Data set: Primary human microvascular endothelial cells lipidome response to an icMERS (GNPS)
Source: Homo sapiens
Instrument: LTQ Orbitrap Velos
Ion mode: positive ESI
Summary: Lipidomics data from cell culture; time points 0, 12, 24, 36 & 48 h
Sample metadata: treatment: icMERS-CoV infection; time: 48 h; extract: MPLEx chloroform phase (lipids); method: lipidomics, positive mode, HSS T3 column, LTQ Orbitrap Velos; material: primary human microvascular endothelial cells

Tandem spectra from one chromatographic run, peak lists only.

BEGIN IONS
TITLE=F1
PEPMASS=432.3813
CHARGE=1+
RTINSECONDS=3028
121.1122 5
149.1464 32
342.0578 16
343.0673 47
344.0531 100
345.1275 26
361.1113 6
362.0363 12
363.0352 4
414.4905 15
415.3985 12
END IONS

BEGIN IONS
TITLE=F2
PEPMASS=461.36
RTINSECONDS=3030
83.1171 5
99.1346 31
113.1542 10
141.1537 66
149.0846 11
155.1428 59
177.2189 4
195.1837 12
289.1227 100
303.2236 85
307.2439 28
321.3034 18
445.1673 24
END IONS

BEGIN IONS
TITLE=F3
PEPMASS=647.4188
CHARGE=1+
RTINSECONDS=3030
479.2328 6
535.2952 33
591.3577 53
647.4199 100
END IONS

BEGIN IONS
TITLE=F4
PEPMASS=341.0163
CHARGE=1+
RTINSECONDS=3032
267.2518 6
270.8438 5
323.3586 6
325.0508 100
326.0945 54
END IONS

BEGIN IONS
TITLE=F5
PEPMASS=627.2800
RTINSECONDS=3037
253.2085 25
269.2206 6
314.3673 6
339.2956 25
339.9889 11
341.3262 100
376.2245 21
377.3269 6
475.2640 7
502.5768 6
542.4468 9
570.4032 11
571.4401 10
608.6304 13
610.0511 65
END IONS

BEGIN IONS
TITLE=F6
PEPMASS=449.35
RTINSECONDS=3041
85.1186 12
99.0934 9
123.1289 5
141.1040 28
142.1599 21
151.1207 5
165.1871 5
289.0527 10
290.1699 29
291.1964 28
308.2660 10
309.2618 11
391.3830 16
393.3994 5
413.4069 14
431.4345 83
432.5161 13
433.1428 100
END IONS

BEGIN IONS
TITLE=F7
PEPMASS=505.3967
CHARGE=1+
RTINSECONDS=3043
337.3790 7
445.4285 5
447.5124 12
449.3889 10
469.5614 8
475.4027 15
486.4517 5
487.5475 100
488.5500 20
END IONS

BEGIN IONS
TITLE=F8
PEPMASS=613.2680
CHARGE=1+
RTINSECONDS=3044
165.1641 5
239.2607 39
295.2097 5
340.0302 17
368.3357 13
396.4744 5
442.3829 4
452.4463 8
453.4635 4
482.4062 15
483.3380 7
556.3870 6
557.3711 10
594.5485 91
595.6569 100
596.2933 74
END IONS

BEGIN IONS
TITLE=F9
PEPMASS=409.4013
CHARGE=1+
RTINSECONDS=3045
213.1264 5
227.1509 5
255.3144 6
269.1503 9
283.3069 8
297.3041 7
311.3194 7
325.3200 8
339.4201 7
351.3235 5
353.3031 9
373.3366 14
377.3895 4
391.3980 100
392.3591 7
END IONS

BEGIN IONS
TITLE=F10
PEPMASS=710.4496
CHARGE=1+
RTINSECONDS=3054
164.0152 4
184.0726 100
185.0759 44
186.0768 49
187.0798 11
311.2933 5
312.7596 4
385.8379 4
401.8745 4
647.4180 14
694.7606 5
END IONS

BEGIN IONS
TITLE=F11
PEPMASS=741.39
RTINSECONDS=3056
155.0098 26
162.9550 13
184.0725 100
185.0759 11
211.0357 18
558.4557 5
682.4534 15
END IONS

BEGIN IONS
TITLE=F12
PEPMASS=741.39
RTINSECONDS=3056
184.0874 10
678.3159 4
682.5677 45
722.9242 6
724.3265 100
END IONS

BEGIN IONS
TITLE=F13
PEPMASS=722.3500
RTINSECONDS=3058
184.0613 22
329.3885 9
347.3389 40
362.3711 4
365.3533 100
383.3467 29
462.9291 6
520.5144 9
662.6810 6
663.5625 7
664.4881 5
665.6259 4
666.6160 7
677.5527 7
693.2532 82
703.7426 9
704.6650 21
705.5949 19
END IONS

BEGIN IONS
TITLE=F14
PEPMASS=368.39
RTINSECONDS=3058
97.1004 1
324.3614 1
350.3422 1
353.2104 1
368.3867 100
END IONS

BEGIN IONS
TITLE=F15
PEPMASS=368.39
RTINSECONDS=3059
97.1321 5
242.2877 5
256.1550 7
284.3250 9
312.3331 19
322.3989 9
332.4066 13
350.3626 100
351.3500 12
353.1897 12
END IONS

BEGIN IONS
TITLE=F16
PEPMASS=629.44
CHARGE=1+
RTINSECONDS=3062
271.2789 7
340.3167 4
341.3006 100
342.3375 32
343.4191 11
345.3062 9
517.5170 11
571.5275 7
573.2584 10
593.5739 5
610.7388 15
611.5963 49
612.4054 19
END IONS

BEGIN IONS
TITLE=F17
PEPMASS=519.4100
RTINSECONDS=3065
309.3716 4
461.4781 5
463.3551 16
483.5232 5
501.5106 100
502.4485 12
END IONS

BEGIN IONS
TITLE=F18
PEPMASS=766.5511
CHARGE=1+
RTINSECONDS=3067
95.0846 5
124.9993 5
146.9812 11
155.0092 9
184.0723 100
185.0761 11
186.0760 6
227.1991 9
255.2312 8
283.2624 13
292.2982 5
493.2468 6
549.3080 18
605.3701 15
661.4362 5
END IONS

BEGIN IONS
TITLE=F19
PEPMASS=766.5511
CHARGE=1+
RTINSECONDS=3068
184.0823 8
377.3377 5
581.7297 6
583.6351 5
625.5847 22
679.4927 100
680.2930 4
707.5521 25
708.6193 7
748.5934 21
749.6279 16
END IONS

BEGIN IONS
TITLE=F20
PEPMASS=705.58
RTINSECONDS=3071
184.0724 100
185.0759 26
186.0767 12
END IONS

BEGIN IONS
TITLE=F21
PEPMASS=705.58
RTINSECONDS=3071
184.0746 100
185.0595 20
186.0614 8
687.6766 12
END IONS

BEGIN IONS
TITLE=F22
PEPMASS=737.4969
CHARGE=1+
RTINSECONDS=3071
184.0422 6
551.6549 6
552.5927 51
607.6093 5
661.5265 5
677.6241 4
679.5176 100
680.4493 5
681.5865 9
718.6093 5
719.6409 15
720.6643 6
END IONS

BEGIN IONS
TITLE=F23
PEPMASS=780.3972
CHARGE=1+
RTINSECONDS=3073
184.0187 100
679.4402 8
720.5890 11
721.6572 5
761.7523 7
762.7922 14
763.6877 4
END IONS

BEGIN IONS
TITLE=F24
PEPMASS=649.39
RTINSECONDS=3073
227.1996 12
228.2029 6
255.2309 10
256.2342 7
363.1705 14
387.1703 37
419.2331 9
443.2328 9
481.2100 8
495.2641 7
536.2994 8
537.2727 94
551.3267 6
592.3613 24
593.3345 100
END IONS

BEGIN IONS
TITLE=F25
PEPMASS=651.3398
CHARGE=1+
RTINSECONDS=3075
277.2955 10
295.2810 79
322.0404 43
539.3682 5
594.4619 16
595.4389 61
632.7159 6
633.7292 31
634.3916 100
END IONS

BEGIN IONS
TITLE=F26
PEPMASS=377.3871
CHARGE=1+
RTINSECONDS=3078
293.1846 1
302.1845 1
303.1880 1
377.3870 100
END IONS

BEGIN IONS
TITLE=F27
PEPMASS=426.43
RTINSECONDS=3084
380.4504 7
408.4126 100
409.3949 55
END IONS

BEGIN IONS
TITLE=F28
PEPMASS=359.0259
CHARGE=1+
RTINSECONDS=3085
149.1836 21
163.2138 32
177.2229 25
191.2066 66
201.2256 10
247.1691 13
257.3083 8
289.3071 22
303.2781 8
312.3531 7
323.3736 11
324.2956 10
336.1163 12
340.2545 18
341.3689 100
342.4077 9
345.0439 8
349.9304 15
END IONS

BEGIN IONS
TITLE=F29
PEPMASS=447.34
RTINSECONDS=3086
147.0643 9
149.0226 83
149.0442 20
151.0406 10
326.9835 5
341.0160 18
342.0170 16
343.0138 100
359.0262 10
360.0258 10
361.0239 64
431.0831 14
END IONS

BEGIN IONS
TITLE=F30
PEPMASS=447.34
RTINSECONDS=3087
85.0876 8
99.1159 6
141.0859 26
289.0892 33
307.1631 10
431.0708 100
END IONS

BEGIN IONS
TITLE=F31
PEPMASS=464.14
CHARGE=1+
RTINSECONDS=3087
149.0444 26
149.0623 6
151.0413 9
151.8072 5
207.7816 5
210.1701 5
236.9695 5
316.9792 5
341.0195 16
342.0157 21
343.0131 100
359.0292 12
360.0257 12
361.0238 74
363.9260 5
381.4321 5
420.3352 5
431.0865 23
END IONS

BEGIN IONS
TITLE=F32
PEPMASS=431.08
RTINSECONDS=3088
147.0649 14
149.0442 39
150.0433 6
151.0408 13
201.1266 10
202.1301 8
225.0419 4
326.9828 15
341.0164 17
342.0168 18
343.0139 100
359.0274 11
360.0278 14
361.0246 59
END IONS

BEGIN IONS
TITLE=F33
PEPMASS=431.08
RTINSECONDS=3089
341.0250 16
342.0722 17
343.0242 100
360.9954 12
END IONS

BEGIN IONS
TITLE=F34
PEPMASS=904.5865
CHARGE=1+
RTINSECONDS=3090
284.3354 24
309.2884 13
561.6846 11
605.2676 9
611.6413 12
621.4631 14
627.7432 21
666.2572 9
740.6155 14
828.9821 10
829.8029 16
832.7522 16
846.7466 16
860.0263 10
869.9221 17
872.8446 19
886.9817 100
887.9006 49
END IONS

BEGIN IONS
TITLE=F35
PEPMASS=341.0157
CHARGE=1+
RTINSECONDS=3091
109.1508 6
267.2801 4
285.2881 6
325.0168 100
326.0656 84
END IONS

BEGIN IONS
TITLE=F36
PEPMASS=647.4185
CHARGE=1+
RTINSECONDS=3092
479.2329 7
535.2949 57
591.3572 100
647.4197 89
END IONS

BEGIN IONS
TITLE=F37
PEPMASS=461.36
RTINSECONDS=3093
149.0929 5
195.2347 12
289.1537 17
303.0816 19
307.2746 8
445.1265 100
END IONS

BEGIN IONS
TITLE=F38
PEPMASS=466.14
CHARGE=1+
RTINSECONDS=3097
410.5031 5
447.5234 18
448.5107 47
449.2133 100
END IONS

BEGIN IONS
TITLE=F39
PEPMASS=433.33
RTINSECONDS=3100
85.1112 41
99.0896 18
123.1179 10
127.1144 59
141.1208 72
149.0576 22
191.1678 7
195.1638 7
275.1447 84
289.0947 100
293.1190 29
307.1759 35
343.0155 16
344.0267 9
344.9867 38
363.2252 7
377.3953 16
415.4401 89
END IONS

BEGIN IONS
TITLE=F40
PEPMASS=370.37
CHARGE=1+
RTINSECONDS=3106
339.3715 100
END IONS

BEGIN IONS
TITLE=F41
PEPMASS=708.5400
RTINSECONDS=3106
184.0724 100
185.0759 26
186.0767 10
END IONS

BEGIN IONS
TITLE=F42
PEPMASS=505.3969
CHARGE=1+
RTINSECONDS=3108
137.1267 4
392.4612 4
418.4675 5
432.4546 10
445.4352 4
446.4406 4
447.4220 9
448.4596 6
449.4017 21
459.5011 5
460.4520 5
475.4645 56
486.4489 8
487.4752 100
488.4582 39
END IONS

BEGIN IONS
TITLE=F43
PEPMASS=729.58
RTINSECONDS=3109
184.0383 91
546.4828 11
669.6675 16
670.5297 100
711.6795 16
END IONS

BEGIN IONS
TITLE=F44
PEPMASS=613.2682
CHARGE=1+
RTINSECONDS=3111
239.2221 23
255.2713 6
283.2994 4
340.1058 10
557.4142 17
594.6376 20
596.0365 100
END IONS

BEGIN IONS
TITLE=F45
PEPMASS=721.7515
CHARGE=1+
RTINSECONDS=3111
137.0595 5
184.0725 100
185.0759 16
186.0758 7
189.0901 7
198.0882 16
219.1749 11
245.1521 20
263.1632 5
340.0016 10
340.3202 13
368.3862 10
419.4007 10
471.2625 5
527.3238 9
607.3851 6
623.4913 11
689.3574 11
END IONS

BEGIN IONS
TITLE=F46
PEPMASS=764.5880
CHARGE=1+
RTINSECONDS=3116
184.0345 41
526.3109 4
577.4669 5
578.5684 6
579.5485 73
623.5231 65
706.4946 100
746.6651 15
747.6753 4
END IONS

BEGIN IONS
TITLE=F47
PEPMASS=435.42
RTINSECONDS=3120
123.1007 7
165.1415 7
239.2106 6
253.1873 7
267.2358 8
281.3315 7
291.2816 8
295.2666 10
309.3225 12
323.2833 10
337.3473 10
351.3377 15
365.3382 9
379.3180 9
389.3971 7
399.3919 14
417.4060 100
435.4142 24
END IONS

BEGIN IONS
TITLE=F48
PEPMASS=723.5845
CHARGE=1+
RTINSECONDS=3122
184.1488 11
283.2108 9
302.1865 22
340.3077 100
366.3180 6
422.4987 6
467.3504 26
540.4194 18
583.4940 7
623.5397 48
662.5308 6
705.6426 6
706.5367 5
END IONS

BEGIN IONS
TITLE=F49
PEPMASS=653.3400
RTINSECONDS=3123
277.2935 5
295.2958 41
296.3242 15
297.2599 17
322.0612 10
323.0485 9
324.0070 19
341.2529 6
367.3583 13
369.2874 6
541.3089 8
579.6245 5
593.6685 5
596.6771 12
597.3876 59
634.7912 20
635.6600 47
636.3563 100
END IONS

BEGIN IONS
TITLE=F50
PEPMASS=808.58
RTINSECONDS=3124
184.0333 100
185.0528 11
227.1655 51
255.2096 54
283.2451 77
790.7122 4
END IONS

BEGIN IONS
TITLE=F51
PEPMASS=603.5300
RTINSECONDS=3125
93.0691 18
95.0848 78
97.1004 42
107.0849 19
109.1005 59
111.1161 25
121.1005 55
123.1162 33
135.1162 58
137.1320 16
149.1318 31
151.1475 13
163.1473 14
247.2411 25
265.2513 47
491.2321 16
547.2929 16
603.5273 100
END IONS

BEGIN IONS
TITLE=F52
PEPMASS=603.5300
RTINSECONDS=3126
247.2472 10
265.2405 40
321.3227 7
339.3510 5
341.2751 7
477.3557 6
491.3584 5
529.6006 8
543.6085 6
544.6223 5
545.6390 10
547.3393 23
548.3197 5
567.5515 7
584.9213 6
585.5821 100
586.4750 15
END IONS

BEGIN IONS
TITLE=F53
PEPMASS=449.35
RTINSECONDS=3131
85.1043 15
99.1321 13
123.0871 9
141.1184 40
142.1378 27
143.1359 11
165.1660 6
289.1065 16
290.1782 41
291.1602 49
308.2573 12
309.2502 17
373.4223 8
391.4562 16
393.3791 5
407.4863 6
413.4136 21
431.4633 100
END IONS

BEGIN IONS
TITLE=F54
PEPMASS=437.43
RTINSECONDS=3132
97.1077 6
109.1173 9
111.1523 5
123.0946 8
125.0859 9
137.0790 5
149.1283 10
151.1858 7
153.1036 5
165.1504 4
167.1339 4
191.1728 17
233.1818 7
361.3278 5
379.4475 6
381.3564 10
401.4226 32
419.4092 100
END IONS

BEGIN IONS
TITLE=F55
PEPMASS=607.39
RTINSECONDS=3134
495.2921 8
551.3292 100
589.5516 5
END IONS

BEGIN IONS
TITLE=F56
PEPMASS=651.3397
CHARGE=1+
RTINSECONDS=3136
277.2807 9
295.2725 80
321.9738 44
591.5463 4
595.3637 8
633.5730 25
634.3067 100
END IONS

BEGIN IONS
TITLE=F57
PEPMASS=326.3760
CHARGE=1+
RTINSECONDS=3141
233.0357 2
326.3762 100
END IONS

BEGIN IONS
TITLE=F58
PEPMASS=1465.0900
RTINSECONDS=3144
732.6387 100
733.5953 90
746.6212 13
747.6095 13
915.7068 5
916.6945 6
1406.0487 4
END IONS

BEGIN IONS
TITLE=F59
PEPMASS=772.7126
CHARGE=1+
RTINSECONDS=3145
124.9991 9
184.0724 100
185.0759 18
186.0770 7
326.3763 16
END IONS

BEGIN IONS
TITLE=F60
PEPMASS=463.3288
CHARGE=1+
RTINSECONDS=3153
350.2808 53
351.2382 100
352.2616 13
363.2501 5
445.4838 36
446.2697 8
447.5070 9
448.5457 5
END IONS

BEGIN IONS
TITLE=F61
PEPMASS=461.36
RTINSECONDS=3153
99.1038 45
113.1298 6
141.1305 76
149.1103 18
155.1368 64
289.1062 100
303.1224 80
307.2018 45
321.2226 34
363.3127 6
403.3853 5
405.4311 5
415.4965 5
443.4581 39
END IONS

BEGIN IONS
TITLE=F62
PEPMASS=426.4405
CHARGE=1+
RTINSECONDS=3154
300.3239 8
370.4031 14
380.4231 6
396.4174 10
408.4179 100
426.4370 9
END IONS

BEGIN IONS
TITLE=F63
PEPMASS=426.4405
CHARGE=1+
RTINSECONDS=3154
370.4443 28
408.4886 100
409.4391 9
END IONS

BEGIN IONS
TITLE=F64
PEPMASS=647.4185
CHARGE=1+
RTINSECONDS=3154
479.2327 7
535.2951 56
591.3574 100
647.4197 89
END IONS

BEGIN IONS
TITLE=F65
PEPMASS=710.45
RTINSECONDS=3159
184.0915 8
342.3705 9
355.3743 100
356.3488 92
368.3540 27
575.5813 24
615.1311 38
647.4229 54
649.6176 12
650.6533 34
652.6570 10
653.4766 16
654.4067 35
664.2918 20
675.7229 15
691.6807 23
692.6660 80
693.5692 37
END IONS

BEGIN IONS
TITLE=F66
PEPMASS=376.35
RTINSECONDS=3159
293.1844 5
358.2462 2
358.3434 3
376.3535 100
END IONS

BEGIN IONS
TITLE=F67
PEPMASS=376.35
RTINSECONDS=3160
99.1270 1
136.1710 1
293.3083 2
294.2038 1
302.3773 1
320.2369 1
341.1882 1
358.3294 3
359.2474 3
376.3445 100
END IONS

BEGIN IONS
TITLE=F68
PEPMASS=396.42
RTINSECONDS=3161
284.3299 13
300.2880 13
312.3564 18
323.3870 10
338.3862 90
340.2994 25
354.4137 19
360.4409 22
368.4184 100
378.3436 77
379.2451 29
END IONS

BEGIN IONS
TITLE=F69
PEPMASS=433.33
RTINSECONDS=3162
99.1340 20
109.1170 7
125.1437 7
127.1295 68
137.1068 8
141.1082 73
149.1023 29
191.1792 7
205.1999 9
275.1223 88
289.1317 98
293.1995 32
307.3016 33
375.4117 13
376.7065 7
377.3503 16
415.4551 100
416.3708 7
END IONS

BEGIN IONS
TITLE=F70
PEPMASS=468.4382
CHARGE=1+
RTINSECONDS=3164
311.3102 14
328.3191 18
368.3893 100
369.3575 9
412.3875 8
END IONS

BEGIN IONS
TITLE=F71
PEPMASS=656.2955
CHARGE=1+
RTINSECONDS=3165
295.3386 7
314.3361 82
326.3906 7
342.3958 87
343.4053 31
498.5418 8
582.6223 10
596.6591 13
598.6644 9
599.6434 12
600.5047 22
610.7205 10
620.6877 11
621.5751 11
624.6256 10
637.6923 38
638.6653 100
639.4926 23
END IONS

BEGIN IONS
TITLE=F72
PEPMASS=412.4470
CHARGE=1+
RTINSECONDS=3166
156.1741 5
184.2054 4
212.2364 28
216.2312 3
240.2676 28
244.2626 3
268.2988 4
296.3298 6
300.3248 3
366.4078 2
394.4387 10
412.4496 100
END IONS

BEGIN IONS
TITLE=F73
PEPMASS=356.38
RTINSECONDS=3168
328.3743 100
END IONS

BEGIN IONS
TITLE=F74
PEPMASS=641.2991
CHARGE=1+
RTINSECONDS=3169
267.2507 51
340.0176 21
624.1799 100
END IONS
